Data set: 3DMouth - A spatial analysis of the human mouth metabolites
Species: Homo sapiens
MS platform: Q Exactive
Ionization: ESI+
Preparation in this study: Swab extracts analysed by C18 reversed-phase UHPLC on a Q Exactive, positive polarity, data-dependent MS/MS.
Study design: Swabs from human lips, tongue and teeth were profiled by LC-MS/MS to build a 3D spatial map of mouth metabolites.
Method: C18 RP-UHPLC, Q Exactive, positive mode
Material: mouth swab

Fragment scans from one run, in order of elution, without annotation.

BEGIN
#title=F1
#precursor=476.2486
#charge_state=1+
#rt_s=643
155.070; I=100
433.207; I=76
173.083; I=26
217.110; I=23
434.210; I=20
111.046; I=14
389.188; I=14
156.075; I=5
129.056; I=5
261.135; I=4
83.050; I=3
199.099; I=3
90.978; I=3
386.148; I=2
89.061; I=2
85.077; I=2
120.056; I=2
126.951; I=2
80.029; I=2
END

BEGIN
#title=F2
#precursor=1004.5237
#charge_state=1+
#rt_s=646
103.077; I=100
147.104; I=17
89.061; I=7
407.233; I=6
95.018; I=5
104.081; I=5
363.205; I=4
133.087; I=4
225.045; I=3
299.064; I=3
147.048; I=3
147.092; I=2
495.284; I=2
167.057; I=2
319.176; I=2
87.045; I=2
451.256; I=2
90.978; I=2
275.149; I=2
964.473; I=2
979.075; I=1
615.644; I=1
END

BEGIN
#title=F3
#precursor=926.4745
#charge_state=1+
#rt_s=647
103.077; I=100
147.104; I=21
926.483; I=7
95.017; I=7
89.061; I=7
104.080; I=5
133.087; I=5
893.662; I=5
451.257; I=4
225.045; I=3
87.045; I=3
147.048; I=3
407.232; I=3
299.065; I=2
914.656; I=2
363.206; I=2
447.357; I=2
91.059; I=2
319.175; I=2
871.758; I=2
909.199; I=2
495.281; I=2
END

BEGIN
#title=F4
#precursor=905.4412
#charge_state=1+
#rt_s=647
103.076; I=100
905.432; I=48
226.952; I=20
147.102; I=13
158.966; I=13
90.978; I=9
89.061; I=9
451.259; I=6
104.080; I=6
362.931; I=4
872.445; I=3
91.058; I=3
87.045; I=3
879.240; I=3
889.955; I=3
147.049; I=2
890.441; I=2
133.087; I=2
363.203; I=2
95.017; I=2
871.942; I=2
495.285; I=2
END

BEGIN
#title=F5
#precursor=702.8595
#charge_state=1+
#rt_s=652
226.951; I=100
158.964; I=53
90.977; I=50
103.077; I=18
362.933; I=13
184.073; I=12
294.943; I=10
255.235; I=9
309.284; I=7
89.061; I=4
227.957; I=4
702.855; I=3
133.087; I=3
179.208; I=2
285.016; I=2
83.899; I=1
END

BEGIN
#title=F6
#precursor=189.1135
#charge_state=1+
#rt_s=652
189.116; I=100
148.089; I=85
149.084; I=62
107.062; I=56
121.973; I=22
150.092; I=20
173.085; I=18
80.051; I=17
108.056; I=16
148.076; I=15
122.073; I=14
147.069; I=14
124.089; I=14
167.009; I=14
120.967; I=14
110.072; I=12
111.081; I=10
149.071; I=9
163.100; I=9
149.026; I=7
161.085; I=6
121.967; I=6
END

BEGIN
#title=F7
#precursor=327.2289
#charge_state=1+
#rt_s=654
327.229; I=100
263.890; I=25
280.847; I=16
235.896; I=14
281.908; I=8
80.949; I=8
264.893; I=6
262.900; I=6
90.978; I=4
303.924; I=3
280.910; I=3
282.847; I=3
118.969; I=3
245.884; I=3
230.871; I=3
116.973; I=2
253.910; I=2
220.887; I=2
240.879; I=2
82.946; I=2
278.877; I=2
261.898; I=2
END

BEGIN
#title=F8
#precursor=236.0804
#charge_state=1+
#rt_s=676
213.926; I=100
236.080; I=46
155.072; I=35
201.923; I=23
183.915; I=22
231.933; I=19
169.933; I=18
203.941; I=18
163.028; I=16
84.961; I=15
214.085; I=14
113.965; I=9
219.937; I=8
226.897; I=7
214.926; I=7
115.966; I=6
111.045; I=5
155.976; I=5
119.002; I=3
185.930; I=3
83.050; I=3
159.068; I=3
END

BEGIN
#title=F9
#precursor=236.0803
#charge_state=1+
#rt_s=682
213.922; I=100
236.080; I=27
201.923; I=22
169.933; I=22
155.070; I=20
231.933; I=19
183.912; I=18
203.941; I=15
163.028; I=10
219.937; I=8
214.926; I=7
214.089; I=7
84.961; I=6
113.965; I=6
226.897; I=6
173.083; I=5
185.930; I=4
111.045; I=3
208.886; I=2
193.099; I=2
156.075; I=2
131.976; I=2
END

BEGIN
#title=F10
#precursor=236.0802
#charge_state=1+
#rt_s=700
213.922; I=100
236.080; I=23
201.922; I=22
169.933; I=21
155.072; I=18
203.938; I=18
231.937; I=17
183.912; I=16
219.934; I=9
214.085; I=8
163.030; I=7
214.927; I=6
185.930; I=5
84.961; I=4
193.100; I=4
111.045; I=4
181.040; I=2
83.050; I=2
173.082; I=2
181.064; I=2
90.978; I=2
156.075; I=2
END

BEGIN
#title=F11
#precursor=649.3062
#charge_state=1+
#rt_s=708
155.070; I=100
173.081; I=36
217.110; I=21
111.045; I=9
110.877; I=5
144.994; I=5
154.060; I=4
END

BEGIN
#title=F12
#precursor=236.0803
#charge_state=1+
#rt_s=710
213.922; I=100
201.923; I=25
236.081; I=22
169.933; I=21
231.937; I=21
155.070; I=19
203.938; I=18
183.915; I=17
219.933; I=11
214.926; I=9
163.030; I=8
214.089; I=5
84.961; I=4
173.083; I=4
185.930; I=4
111.045; I=2
183.898; I=2
90.978; I=2
217.109; I=2
214.905; I=2
193.099; I=2
113.965; I=2
END

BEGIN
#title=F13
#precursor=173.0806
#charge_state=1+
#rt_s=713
173.083; I=100
149.943; I=56
155.073; I=39
111.046; I=36
129.057; I=27
148.979; I=25
150.016; I=22
151.940; I=20
101.061; I=18
90.905; I=18
83.051; I=17
131.932; I=14
122.021; I=11
114.093; I=11
130.968; I=10
125.963; I=8
133.929; I=6
167.951; I=6
107.951; I=6
127.077; I=5
149.982; I=5
87.046; I=5
END

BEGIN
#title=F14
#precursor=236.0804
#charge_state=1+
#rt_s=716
213.922; I=100
236.080; I=24
201.923; I=21
183.912; I=19
155.070; I=19
231.933; I=19
203.941; I=19
169.933; I=19
219.933; I=10
163.028; I=9
214.089; I=9
214.927; I=7
177.057; I=4
185.930; I=4
84.961; I=4
159.068; I=3
181.041; I=2
111.045; I=2
156.075; I=2
83.050; I=2
229.077; I=2
173.082; I=2
END
